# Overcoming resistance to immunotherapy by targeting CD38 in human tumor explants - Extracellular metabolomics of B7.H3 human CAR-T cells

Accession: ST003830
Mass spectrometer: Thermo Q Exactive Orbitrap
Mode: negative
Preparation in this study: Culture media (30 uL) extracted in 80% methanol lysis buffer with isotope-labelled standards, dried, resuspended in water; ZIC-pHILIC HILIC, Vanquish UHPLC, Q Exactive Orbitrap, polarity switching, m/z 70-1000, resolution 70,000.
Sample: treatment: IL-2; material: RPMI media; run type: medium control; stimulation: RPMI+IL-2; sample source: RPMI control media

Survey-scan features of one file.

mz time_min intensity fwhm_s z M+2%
323.106 2.21 1.4e6 6 1 -
372.099 2.21 4.5e5 6 - -
462.285 2.21 4.4e5 7 - -
151.984 2.21 4.4e5 8 - -
236.038 2.21 4.3e5 5 - -
230.639 2.21 3.8e5 6 - -
154.022 2.21 3.7e5 10 - -
548.146 2.21 3.5e5 5 - -
408.123 2.21 3.5e5 5 - -
178.027 2.21 3.5e5 5 - -
185.027 2.21 3.2e5 14 - -
257.175 2.21 3.0e5 5 - -
149.060 2.23 6.9e5 20 - -
236.092 2.23 4.3e5 14 - -
184.097 2.23 3.2e5 28 - -
474.077 2.23 3.0e5 8 - -
79.957 2.23 2.4e5 14 - -
317.114 2.23 2.4e5 16 - -
207.012 2.27 2.7e5 13 - -
391.081 2.27 2.6e5 8 - -
226.017 2.29 2.3e6 9 1 -
326.987 2.29 3.2e5 8 - -
138.056 2.31 5.6e5 15 - -
144.045 2.37 9.2e5 10 1 -
151.051 2.37 5.6e5 22 - -
165.067 2.38 7.1e5 26 - -
202.108 2.38 3.6e5 29 - -
115.003 2.38 3.2e5 15 - -
237.051 2.40 7.2e5 22 1 -
145.014 2.40 4.6e5 13 - -
112.985 2.42 1.8e6 10 - -
176.071 2.42 1.7e6 27 - -
123.045 2.42 5.6e5 10 - -
213.963 2.42 3.6e5 10 - -
152.035 2.42 3.3e5 19 - -
149.035 2.42 3.2e5 23 - -
199.007 2.44 1.5e6 15 1 5
232.924 2.44 6.6e5 7 - -
157.052 2.44 2.8e5 7 - -
125.024 2.46 2.0e6 12 1 -
121.040 2.46 4.7e5 23 - -
132.056 2.48 6.6e5 6 - -
171.067 2.48 3.1e5 7 - -
116.907 2.50 1.5e6 10 - -
162.894 2.50 6.3e5 12 - -
160.897 2.50 5.9e5 12 - -
149.001 2.52 1.7e6 10 1 -
118.904 2.52 1.4e6 12 - -
120.901 2.52 4.8e5 10 - -
137.024 2.52 2.7e5 15 - -
121.029 2.54 1.6e6 6 1 -
228.033 2.54 5.9e5 20 - -
151.040 2.54 3.1e5 27 - -
171.012 2.56 2.3e6 14 1 5
113.024 2.56 3.6e5 12 - -
138.019 2.56 3.3e5 14 - -
227.997 2.56 3.0e5 10 - -
74.991 2.58 2.5e5 12 - -
241.072 2.60 5.2e5 17 1 -
366.032 2.62 3.1e5 26 - -
92.021 2.62 2.4e5 13 - -
182.082 2.64 3.6e5 30 - -
169.014 2.64 2.6e5 14 - -
272.882 2.66 6.1e5 88 - -
172.098 2.66 2.3e5 33 - -
239.019 2.68 6.3e5 15 1 -
165.055 2.68 4.9e5 19 - -
385.140 2.68 2.7e5 19 - -
192.057 2.68 2.5e5 15 - -
336.898 2.68 2.5e5 128 - -
131.071 2.70 6.0e5 26 - -
258.920 2.70 5.5e5 137 - -
83.014 2.70 3.9e5 10 - -
194.905 2.71 2.2e6 131 - -
139.007 2.71 8.8e5 7 - -
393.041 2.71 2.5e5 16 - -
321.091 2.73 4.4e5 26 - -
129.019 2.77 1.6e6 21 - -
204.124 2.77 1.0e6 15 1 -
154.998 2.77 7.9e5 13 - -
74.025 2.77 6.4e5 26 - -
217.035 2.77 5.3e5 15 - -
214.048 2.77 3.9e5 24 - -
223.072 2.77 3.4e5 19 - -
209.093 2.77 2.9e5 17 - -
514.157 2.79 1.2e6 50 - -
208.061 2.81 2.5e5 24 - -
131.036 2.83 1.0e6 5 - -
145.052 2.83 9.7e5 5 - -
132.056 2.83 9.5e5 5 - -
122.036 2.83 8.0e5 5 - -
121.052 2.83 7.6e5 6 - -
148.051 2.83 7.3e5 5 - -
134.036 2.83 7.2e5 5 - -
232.924 2.83 7.1e5 10 - -
133.052 2.83 6.2e5 5 - -
163.062 2.83 5.9e5 6 - -
136.051 2.83 4.8e5 6 - -
175.062 2.83 4.6e5 6 - -
118.041 2.83 4.2e5 6 - -
